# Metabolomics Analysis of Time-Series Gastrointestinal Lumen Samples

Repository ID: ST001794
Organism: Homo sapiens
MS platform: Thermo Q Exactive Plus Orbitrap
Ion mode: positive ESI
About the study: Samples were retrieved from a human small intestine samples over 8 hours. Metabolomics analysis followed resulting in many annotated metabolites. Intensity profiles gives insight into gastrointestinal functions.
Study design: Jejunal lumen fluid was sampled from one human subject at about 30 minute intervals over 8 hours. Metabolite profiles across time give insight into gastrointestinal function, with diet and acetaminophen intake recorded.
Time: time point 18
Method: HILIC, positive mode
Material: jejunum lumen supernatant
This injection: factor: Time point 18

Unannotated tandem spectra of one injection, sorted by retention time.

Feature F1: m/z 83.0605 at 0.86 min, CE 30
n|m/z|I %
1|56.0499|2
2|83.0605|100

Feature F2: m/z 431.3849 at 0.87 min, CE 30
n|m/z|I %
1|81.0700|100
2|83.0858|32
3|95.0859|60
4|103.1213|29
5|107.0859|36
6|175.1489|41
7|193.1592|29
8|268.8973|27

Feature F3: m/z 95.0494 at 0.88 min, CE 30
n|m/z|I %
1|67.0545|34
2|95.0494|100

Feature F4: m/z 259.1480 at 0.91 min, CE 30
n|m/z|I %
1|52.7114|77
2|142.3304|89
3|183.9263|94
4|200.6368|100
5|242.8363|99

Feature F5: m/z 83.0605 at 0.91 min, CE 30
n|m/z|I %
1|56.0499|2
2|83.0605|100

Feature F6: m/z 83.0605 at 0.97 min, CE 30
n|m/z|I %
1|56.0499|2
2|83.0605|100

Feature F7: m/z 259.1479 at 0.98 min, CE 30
n|m/z|I %
1|57.0702|57
2|101.0602|76
3|111.0438|64
4|129.0178|72
5|129.0549|100
6|133.0203|55
7|147.0651|69

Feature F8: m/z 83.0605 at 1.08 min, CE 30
n|m/z|I %
1|56.0498|2
2|83.0605|100

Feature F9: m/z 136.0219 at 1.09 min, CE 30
n|m/z|I %
1|109.0109|3
2|136.0219|100

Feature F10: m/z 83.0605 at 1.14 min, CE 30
n|m/z|I %
1|56.0499|2
2|83.0605|100

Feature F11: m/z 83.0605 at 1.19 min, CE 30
n|m/z|I %
1|56.0498|2
2|83.0605|100

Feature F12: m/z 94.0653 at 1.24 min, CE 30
n|m/z|I %
1|67.0545|1
2|94.0653|100
